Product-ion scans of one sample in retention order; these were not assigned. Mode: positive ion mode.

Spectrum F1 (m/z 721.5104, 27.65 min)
```text
184.124 100
185.082 8
193.075 8
338.369 10
345.243 8
364.432 22
366.404 16
397.392 23
433.244 10
437.356 12
477.795 10
478.469 11
507.546 10
536.561 9
549.157 10
557.423 12
573.489 8
579.833 8
595.416 14
601.361 11
625.671 15
635.797 23
636.664 11
639.542 40
645.486 8
647.384 8
653.646 9
660.795 31
661.573 41
662.510 18
663.624 26
675.629 10
702.758 47
703.803 84
704.701 16
712.971 16
```

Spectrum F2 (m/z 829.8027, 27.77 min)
```text
523.774 100
569.881 17
570.687 91
571.298 38
812.682 7
```

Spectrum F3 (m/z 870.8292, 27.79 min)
```text
184.052 30
240.100 27
266.089 39
299.187 17
308.318 61
351.213 38
518.432 20
523.715 12
537.669 24
560.764 26
579.575 44
586.863 100
587.623 25
590.759 19
602.686 25
609.413 12
613.497 12
614.524 12
615.518 30
631.354 39
661.074 20
681.525 33
702.691 43
727.976 11
760.570 12
778.402 20
795.930 67
805.778 40
809.940 18
810.844 47
812.726 55
825.639 59
836.777 29
837.522 50
852.082 39
853.390 93
```

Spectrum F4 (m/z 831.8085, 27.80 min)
```text
523.522 9
524.508 22
525.520 21
570.613 31
571.633 100
572.601 97
575.623 3
813.736 4
814.863 9
```

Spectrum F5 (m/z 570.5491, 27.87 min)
```text
121.052 4
123.098 5
125.136 2
135.079 8
137.129 5
149.127 6
151.100 6
153.150 2
158.168 4
163.094 3
172.155 3
207.128 6
225.167 50
254.274 23
271.195 8
272.325 100
299.283 12
328.338 14
496.565 9
```

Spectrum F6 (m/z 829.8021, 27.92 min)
```text
523.505 13
569.732 3
570.857 100
571.537 4
572.521 9
573.515 4
574.496 3
600.545 3
812.728 2
```

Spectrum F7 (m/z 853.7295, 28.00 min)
```text
545.497 3
549.499 7
551.520 4
569.485 11
570.526 2
571.493 61
572.502 11
573.506 24
574.494 5
575.520 10
577.558 7
578.498 3
579.515 2
597.504 100
598.474 19
599.492 53
600.483 10
625.492 13
853.736 77
```

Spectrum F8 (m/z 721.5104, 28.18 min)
```text
184.089 100
325.107 16
351.350 17
352.205 48
353.312 27
353.996 14
361.226 10
369.140 11
397.469 43
437.433 35
471.316 18
475.263 11
477.347 12
478.484 15
483.331 14
533.511 20
552.678 11
554.505 20
595.461 24
597.667 19
601.499 9
604.632 13
605.377 22
623.483 32
625.870 13
634.474 12
635.886 34
636.582 10
638.664 22
661.354 45
662.861 45
663.650 24
676.171 13
679.744 11
702.765 96
703.854 65
```

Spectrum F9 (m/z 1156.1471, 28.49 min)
```text
268.302 9
338.308 23
339.311 4
605.602 100
606.605 36
1156.148 2
```

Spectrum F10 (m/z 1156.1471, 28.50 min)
```text
587.812 4
605.429 49
606.219 100
607.033 45
1138.135 15
1139.185 4
```

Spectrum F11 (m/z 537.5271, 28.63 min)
```text
99.137 11
113.042 6
141.035 11
151.200 6
155.162 21
165.134 8
169.146 26
183.035 10
225.183 32
238.213 4
239.260 20
249.215 4
253.296 3
257.308 6
263.311 28
264.262 3
271.313 4
281.258 100
282.151 23
296.277 6
297.337 24
299.225 21
308.259 3
309.279 3
369.441 3
412.386 3
427.178 4
455.458 7
469.166 3
477.425 6
479.434 5
502.978 2
504.270 7
519.463 22
520.094 22
520.776 7
```

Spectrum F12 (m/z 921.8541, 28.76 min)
```text
265.327 11
283.336 12
369.451 14
383.255 10
430.131 15
563.467 73
583.562 15
588.765 13
591.582 9
592.746 22
593.592 19
597.272 14
604.431 10
611.381 35
613.533 14
615.450 10
621.775 24
623.392 15
631.418 11
633.624 26
635.646 16
637.498 45
639.544 100
643.574 16
651.528 45
653.694 12
665.625 48
678.025 15
704.584 13
717.586 12
825.650 18
855.705 17
866.031 16
888.050 12
903.832 88
904.667 19
```

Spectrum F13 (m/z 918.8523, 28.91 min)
```text
549.518 2
563.557 7
577.552 23
588.736 2
589.625 5
591.559 43
603.550 17
605.574 65
617.581 64
619.593 100
631.596 22
633.626 15
634.683 2
645.618 30
647.600 5
659.576 4
883.938 3
901.758 43
918.862 90
```

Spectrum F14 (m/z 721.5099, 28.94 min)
```text
184.020 42
185.131 12
352.316 12
357.426 16
359.332 8
397.256 39
461.272 8
510.927 12
523.361 12
533.343 14
565.448 18
581.125 11
589.287 12
594.942 10
597.578 16
603.392 9
608.548 9
621.327 10
633.491 13
639.258 20
641.349 15
647.465 17
649.329 12
660.719 18
661.563 29
662.760 12
663.427 35
665.646 10
676.628 9
679.619 11
685.124 11
687.782 8
702.968 96
703.683 100
704.565 24
711.711 8
```

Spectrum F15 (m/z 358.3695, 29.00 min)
```text
106.101 18
216.212 3
272.309 3
298.292 4
300.028 4
302.212 2
316.216 4
339.351 32
340.365 93
341.393 27
358.374 100
```

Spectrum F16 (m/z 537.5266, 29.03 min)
```text
113.130 14
123.121 11
127.134 19
139.107 3
141.119 26
151.077 5
155.194 35
165.188 4
169.036 21
183.104 15
211.192 4
225.244 43
239.200 19
253.272 9
257.197 10
263.301 30
269.272 5
279.769 4
281.203 100
282.236 8
291.337 3
297.356 50
299.276 12
309.331 6
491.308 2
504.235 5
519.449 12
520.279 4
```

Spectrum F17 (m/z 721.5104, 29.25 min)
```text
184.131 79
185.188 11
223.247 10
312.361 14
361.319 9
362.243 11
397.326 52
463.269 11
465.333 19
467.436 9
474.570 12
510.564 13
521.690 11
533.614 23
557.210 10
581.547 12
590.333 16
591.559 18
595.440 26
597.598 9
603.680 11
622.738 15
623.671 23
632.763 12
636.676 15
639.609 12
653.346 20
661.566 52
662.357 12
663.390 100
678.507 9
686.656 11
688.850 16
702.849 36
703.747 59
704.811 35
```

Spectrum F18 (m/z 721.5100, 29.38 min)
```text
183.981 53
205.055 12
255.248 19
338.420 26
365.151 17
377.367 20
384.258 14
397.414 32
469.151 17
481.339 13
489.380 12
497.250 27
507.176 14
547.630 16
563.298 18
579.777 12
581.375 44
585.302 11
595.079 11
597.582 33
601.426 15
603.323 13
636.191 35
639.026 32
639.815 30
653.225 15
660.767 19
661.604 59
662.641 11
663.373 47
684.635 24
686.637 22
701.200 12
702.731 45
703.760 100
704.591 35
```

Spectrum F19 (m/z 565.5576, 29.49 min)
```text
113.143 13
123.058 5
127.152 25
137.152 8
139.147 3
141.069 26
151.196 14
155.080 31
165.142 8
167.999 3
169.150 35
179.194 4
197.211 21
207.207 4
226.194 3
235.275 4
239.246 23
249.271 3
253.233 35
257.211 11
263.217 14
267.177 11
281.281 44
282.345 7
291.343 36
297.194 48
299.302 9
309.234 100
310.362 10
312.696 4
325.312 12
327.337 9
505.362 6
507.333 4
547.469 18
548.440 8
```

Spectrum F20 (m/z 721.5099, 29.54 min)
```text
184.141 59
185.070 9
358.962 13
364.336 12
377.316 12
397.338 12
425.834 8
437.169 9
459.288 11
523.492 10
533.510 20
539.330 11
540.684 24
557.372 8
567.611 9
595.302 9
597.528 16
605.413 8
607.389 9
614.473 11
620.476 14
636.603 9
639.591 32
653.055 28
658.910 12
660.604 12
661.571 45
663.538 68
666.363 9
677.452 13
679.637 11
691.482 15
698.265 9
703.557 100
704.564 35
712.099 14
```

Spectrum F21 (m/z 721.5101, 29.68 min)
```text
184.126 85
351.270 15
397.220 76
415.129 28
421.255 14
454.742 15
465.257 18
477.295 15
480.142 15
506.613 13
507.290 15
551.507 18
579.590 16
580.834 13
581.484 18
593.120 22
597.542 25
601.788 27
605.422 30
618.987 13
621.554 15
625.234 14
636.478 15
639.434 75
641.942 23
652.421 36
653.383 20
657.900 16
660.967 46
661.651 65
663.455 100
685.714 13
686.641 15
702.872 79
703.635 82
704.435 31
```

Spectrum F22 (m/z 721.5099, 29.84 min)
```text
184.122 100
352.351 17
364.268 15
366.346 14
371.335 42
382.674 15
414.308 18
437.389 33
464.484 15
465.385 30
520.828 17
538.644 16
547.288 16
554.509 21
574.618 17
577.507 13
578.451 15
581.463 24
586.647 16
588.730 14
590.402 21
597.456 16
603.580 33
605.387 23
623.398 23
632.995 17
636.726 34
639.055 53
661.552 56
663.465 67
664.555 23
677.523 22
685.693 22
694.583 25
702.762 48
703.733 84
```

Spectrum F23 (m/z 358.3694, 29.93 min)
```text
88.088 2
106.015 9
107.140 6
122.921 2
154.192 3
208.997 2
248.120 4
265.173 6
272.302 2
273.196 6
285.055 2
286.264 2
317.359 4
339.318 34
340.375 91
341.228 19
358.365 100
```

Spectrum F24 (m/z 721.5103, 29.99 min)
```text
184.089 39
311.353 16
355.421 14
364.369 14
369.376 15
383.408 14
389.296 20
392.349 14
397.305 100
408.444 17
436.664 14
437.434 21
465.295 25
475.517 15
540.552 26
571.082 18
578.321 14
579.219 31
580.894 16
588.700 17
597.529 27
601.765 17
603.493 14
623.708 14
634.855 15
636.464 24
639.180 28
639.909 17
645.398 19
653.337 24
657.770 14
661.292 90
663.360 78
702.524 53
703.740 45
704.634 32
```

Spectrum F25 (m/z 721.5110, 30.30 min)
```text
184.018 32
378.437 10
397.247 22
401.364 9
437.214 18
445.164 9
464.373 12
479.226 10
499.574 10
509.359 21
533.431 9
543.537 13
556.959 9
561.534 10
577.362 10
578.230 11
580.674 11
581.460 14
589.622 17
591.590 9
604.661 13
607.218 13
636.396 15
638.336 11
639.254 86
647.673 13
652.970 13
658.455 9
661.272 20
663.439 100
677.388 19
693.442 15
702.664 14
703.650 77
704.662 18
712.629 9
```

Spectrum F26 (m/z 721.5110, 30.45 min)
```text
184.062 89
221.203 16
337.391 15
357.399 18
359.247 15
364.416 16
393.389 19
397.415 93
428.245 17
469.449 45
477.225 16
481.508 22
509.604 21
523.582 16
529.481 17
541.514 23
559.310 23
561.178 26
571.354 17
576.397 22
581.533 39
605.494 66
619.612 32
636.429 49
638.991 85
653.236 60
661.381 77
662.745 28
663.634 100
665.349 29
677.361 24
685.676 22
687.246 28
689.612 21
702.753 50
703.608 92
```

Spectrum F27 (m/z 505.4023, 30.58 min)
```text
223.168 14
233.223 15
253.168 30
258.310 20
267.209 23
269.081 20
323.236 17
346.263 19
355.085 14
363.347 17
375.268 18
377.310 27
379.049 40
389.122 27
400.319 13
402.475 13
407.254 17
415.404 15
418.922 16
419.764 37
420.474 22
421.246 25
423.218 77
424.035 15
431.406 41
437.185 66
437.884 13
444.689 21
446.400 33
447.276 48
460.738 17
461.474 15
486.587 38
487.495 100
488.293 59
496.495 31
```

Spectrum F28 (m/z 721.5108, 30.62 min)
```text
184.032 87
401.252 11
438.466 16
443.089 23
463.377 16
469.498 14
490.453 12
491.546 14
499.257 10
509.162 22
523.594 14
532.355 10
533.388 11
535.156 15
545.287 12
549.494 16
564.697 24
580.992 37
581.633 39
594.311 18
595.278 12
597.721 34
603.356 18
623.572 15
635.493 47
636.395 34
638.674 34
639.427 79
653.158 58
660.328 13
661.517 93
663.392 100
677.082 32
697.315 14
702.892 20
703.697 90
```

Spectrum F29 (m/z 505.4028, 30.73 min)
```text
166.061 8
167.012 9
231.191 8
249.241 8
253.092 33
293.216 7
299.335 16
304.050 7
307.067 12
327.131 10
329.308 12
341.279 15
353.308 8
355.934 11
365.182 18
368.848 8
385.252 10
387.022 13
399.946 7
420.308 19
421.000 8
423.040 38
424.017 8
431.292 39
433.288 7
437.264 68
445.145 63
447.153 50
460.157 11
461.185 7
463.448 13
469.685 19
486.249 8
487.456 100
488.449 63
494.108 13
```

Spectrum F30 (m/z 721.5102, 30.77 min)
```text
184.061 34
185.084 12
283.108 14
312.336 15
378.727 12
382.662 10
397.231 75
415.192 25
445.254 11
463.480 15
465.322 18
467.231 15
497.490 24
557.078 20
571.169 21
578.459 11
579.612 10
580.780 11
597.521 24
601.902 13
619.423 11
623.521 24
633.348 20
636.438 45
639.251 100
639.878 15
649.693 14
653.089 33
658.625 14
659.667 11
661.209 35
663.462 90
689.662 13
702.779 28
703.682 75
704.479 14
```

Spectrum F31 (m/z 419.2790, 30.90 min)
```text
123.054 2
149.197 3
151.197 4
254.035 2
255.030 75
261.175 4
267.223 2
268.015 2
269.038 100
275.105 5
277.137 3
279.128 3
289.269 4
293.238 4
301.331 4
306.345 3
334.178 12
336.960 34
345.406 4
351.141 4
356.419 3
359.191 4
361.312 10
363.373 5
373.310 9
374.378 2
375.375 4
401.422 22
402.380 3
403.492 3
```

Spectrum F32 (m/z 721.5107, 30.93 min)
```text
184.032 76
279.340 14
328.359 11
357.219 18
397.256 93
415.310 12
418.899 12
437.425 21
451.250 15
465.303 11
479.303 23
485.432 11
488.235 11
509.270 12
517.332 13
547.609 13
573.389 12
576.201 11
589.494 22
597.440 43
609.684 13
623.518 13
631.350 19
633.925 16
636.479 21
638.919 100
639.557 29
645.240 10
652.965 50
661.634 56
663.505 56
665.479 15
675.473 15
685.617 22
703.563 34
705.132 15
```

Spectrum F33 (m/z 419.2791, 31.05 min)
```text
123.157 2
148.950 5
178.141 3
187.076 2
191.133 3
197.024 2
225.211 3
254.126 4
255.045 69
264.200 3
265.169 3
268.095 9
268.940 100
275.212 7
277.185 3
285.196 3
293.209 8
301.217 10
316.128 2
322.290 3
331.377 4
336.990 34
343.393 3
345.237 5
351.134 10
359.221 11
361.260 6
363.332 4
400.410 4
401.395 18
402.223 7
```

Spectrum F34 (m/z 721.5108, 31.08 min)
```text
162.184 15
162.983 13
184.089 46
268.250 15
281.071 16
397.368 21
399.245 13
419.046 17
443.326 28
463.402 17
489.429 20
503.041 14
547.247 22
557.250 17
577.105 15
581.511 25
582.467 18
585.959 14
595.322 25
597.559 37
601.937 16
618.510 17
636.346 42
639.296 96
650.275 17
651.541 22
653.428 34
661.473 58
663.094 100
663.864 55
676.955 15
689.533 16
691.509 15
702.824 47
703.577 62
704.748 19
```

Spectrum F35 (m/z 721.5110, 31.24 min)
```text
184.119 45
267.133 17
271.185 14
364.441 13
371.227 25
397.322 73
399.241 18
449.436 13
459.326 24
463.414 22
471.198 14
533.415 17
542.342 28
557.025 39
571.325 37
577.245 30
578.257 20
581.261 34
593.524 20
595.343 24
597.484 35
603.207 14
619.614 20
623.541 54
626.123 22
636.468 36
638.066 25
639.084 100
653.180 23
661.307 70
663.517 75
677.776 26
689.719 18
694.180 17
703.041 84
704.033 22
```

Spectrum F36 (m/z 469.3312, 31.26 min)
```text
329.187 100
352.220 2
384.093 2
387.087 12
401.115 5
409.204 6
411.314 8
450.798 3
469.329 56
```

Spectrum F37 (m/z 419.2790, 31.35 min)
```text
127.007 7
148.965 6
187.052 2
254.888 68
269.009 100
275.195 7
278.902 2
293.181 8
303.076 2
331.228 2
336.355 5
337.052 21
343.338 3
345.386 4
351.088 9
359.082 9
361.261 3
378.256 2
401.415 16
402.430 3
```

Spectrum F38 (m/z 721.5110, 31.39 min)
```text
184.172 24
247.048 17
312.350 23
397.328 72
419.271 21
437.220 48
491.378 22
549.432 30
552.640 22
563.410 18
571.085 45
579.181 30
581.608 51
585.011 24
591.300 16
597.578 25
605.330 64
619.714 25
632.619 23
633.533 26
636.308 21
638.124 17
639.212 100
645.523 32
652.186 19
660.581 36
661.462 80
662.413 17
663.380 90
669.636 16
675.264 27
680.511 20
686.812 23
697.852 19
700.126 17
704.228 79
```

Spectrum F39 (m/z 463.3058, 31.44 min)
```text
137.986 5
155.012 2
162.041 3
179.034 20
244.999 3
297.287 4
304.329 4
313.059 8
319.267 2
323.152 5
325.010 5
326.933 2
334.347 3
337.091 20
343.345 3
347.191 7
348.175 2
375.341 3
377.154 3
378.455 13
380.462 11
381.131 62
392.799 2
393.775 4
395.027 100
403.434 15
404.399 3
405.335 25
419.299 3
427.425 2
444.710 9
445.499 28
446.400 7
```

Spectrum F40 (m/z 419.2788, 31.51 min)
```text
149.114 5
187.014 4
253.863 4
254.978 64
261.212 2
268.980 100
275.229 4
293.203 8
301.353 2
303.273 2
334.177 4
336.853 27
349.669 2
351.137 5
359.250 3
361.291 4
378.187 3
401.221 13
```

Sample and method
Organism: Homo sapiens
MS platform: LTQ Orbitrap Velos
Study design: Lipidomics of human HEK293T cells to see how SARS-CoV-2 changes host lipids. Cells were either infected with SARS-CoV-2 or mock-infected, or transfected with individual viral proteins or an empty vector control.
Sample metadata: treatment: viral protein NSP2 plasmid; material: cells; strain: HEK293T; time: 48 h
Study: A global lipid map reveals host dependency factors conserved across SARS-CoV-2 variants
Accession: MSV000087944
